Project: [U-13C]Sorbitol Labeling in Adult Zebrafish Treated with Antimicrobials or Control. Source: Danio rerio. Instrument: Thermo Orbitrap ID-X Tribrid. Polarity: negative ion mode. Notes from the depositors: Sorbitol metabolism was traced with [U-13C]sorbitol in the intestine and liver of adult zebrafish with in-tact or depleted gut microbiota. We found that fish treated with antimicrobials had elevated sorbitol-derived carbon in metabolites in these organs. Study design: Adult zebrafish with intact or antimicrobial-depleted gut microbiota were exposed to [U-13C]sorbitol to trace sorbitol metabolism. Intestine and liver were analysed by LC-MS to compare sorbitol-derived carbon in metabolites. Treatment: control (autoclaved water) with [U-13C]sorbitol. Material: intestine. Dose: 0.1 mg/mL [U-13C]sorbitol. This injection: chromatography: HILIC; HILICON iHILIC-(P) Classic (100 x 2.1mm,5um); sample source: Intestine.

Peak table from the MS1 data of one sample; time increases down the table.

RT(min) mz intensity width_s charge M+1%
13.77 141.021 9.9e4 6 - -
13.77 141.023 3.9e4 8 - -
13.77 196.945 1.1e4 9 - -
13.79 78.959 3.8e4 4 - -
13.79 174.953 2.5e4 6 - -
13.80 119.038 5.8e3 16 - -
13.82 182.990 7.0e3 3 - -
13.83 305.069 1.8e4 8 - -
13.83 611.146 1.1e4 9 1 24
13.84 78.959 4.0e4 5 - -
13.84 141.071 4.3e3 3 - -
13.85 305.571 4.8e3 9 - -
13.86 196.945 6.2e3 7 - -
13.86 127.002 4.3e3 5 - -
13.86 196.934 4.0e3 8 - -
13.87 162.984 5.3e3 8 - -
13.88 372.904 5.3e4 27 - -
13.89 174.965 8.4e3 21 - -
13.89 175.962 7.6e3 16 - -
13.89 73.030 4.3e3 7 - -
13.90 174.953 2.6e4 4 - -
13.90 174.968 5.0e3 20 - -
13.96 89.025 7.2e4 3 - -
13.97 78.959 6.7e4 4 - -
13.97 174.952 3.8e4 4 - -
13.97 78.959 1.1e4 2 - -
13.98 89.025 8.2e4 3 - -
13.99 174.961 6.0e4 32 - -
13.99 156.950 6.7e3 21 - -
14.00 166.975 1.2e4 8 - -
14.02 116.072 5.1e3 5 - -
14.03 78.959 7.0e4 4 - -
14.03 103.041 4.6e3 3 1 14
14.05 130.087 1.7e4 13 - -
14.07 78.959 6.6e4 12 - -
14.08 132.868 4.4e3 11 - -
14.10 174.952 2.3e4 3 - -
14.10 202.079 2.3e4 3 - -
14.11 123.902 7.5e4 13 - -
14.11 119.038 8.2e3 13 - -
14.11 156.949 7.7e3 7 - -
14.13 114.936 2.1e4 7 - -
14.14 125.900 3.2e4 9 - -
14.14 116.935 6.1e3 16 - -
14.14 201.027 5.5e3 27 - -
14.16 116.072 5.6e3 7 1 9
14.16 88.041 4.4e3 8 - -
14.18 114.936 2.4e4 8 - -
14.19 119.037 6.2e3 10 - -
14.20 120.038 8.9e3 15 - -
14.20 159.114 4.6e3 11 - -
14.21 89.025 9.5e4 5 - -
14.21 174.952 3.4e4 7 - -
14.22 68.996 2.4e4 22 - -
14.23 120.039 6.3e3 5 - -
14.24 174.959 7.3e4 7 - -
14.25 442.017 5.1e3 10 1 16
14.27 174.952 2.9e4 7 - -
14.28 89.025 1.0e5 6 - -
14.28 78.959 5.1e4 2 - -
14.29 256.949 5.5e3 19 - -
14.30 75.009 4.1e3 5 - -
14.32 155.002 8.2e4 43 - -
14.32 125.900 3.2e4 7 - -
14.32 112.052 4.5e3 5 - -
14.33 78.959 5.6e4 7 - -
14.33 114.936 2.2e4 5 - -
14.34 275.017 9.2e3 8 - -
14.34 278.944 4.0e3 12 - -
14.35 174.952 3.2e4 10 - -
14.35 120.038 9.2e3 8 - -
14.35 117.020 4.1e3 8 - -
14.36 87.009 6.2e3 18 - -
14.37 89.025 1.0e5 8 - -
14.37 273.001 5.8e3 8 - -
14.42 89.025 1.0e5 2 - -
14.42 141.014 6.6e3 14 - -
14.43 111.009 6.4e4 8 - -
14.43 119.037 9.2e3 7 - -
14.44 173.009 4.2e3 10 - -
14.46 125.900 3.3e4 2 - -
14.47 89.025 9.8e4 3 - -
14.47 191.015 6.9e3 3 - -
14.49 89.025 1.0e5 5 - -
14.49 120.038 8.6e3 4 - -
14.49 83.025 5.2e3 11 - -
14.50 174.953 2.1e4 5 - -
14.51 78.959 4.5e4 2 - -
14.52 196.939 1.0e5 12 - -
14.53 78.959 5.3e4 7 - -
14.54 89.025 1.1e5 4 - -
14.54 125.900 3.8e4 17 - -
14.54 304.061 4.9e3 10 1 17
14.54 116.935 4.4e3 8 - -
14.56 123.902 9.0e4 4 - -
14.59 78.959 5.8e4 5 - -
14.61 482.962 1.1e4 10 1 14
14.61 112.052 8.7e3 50 - -
14.62 121.031 4.4e3 21 - -
14.64 155.002 8.2e4 3 - -
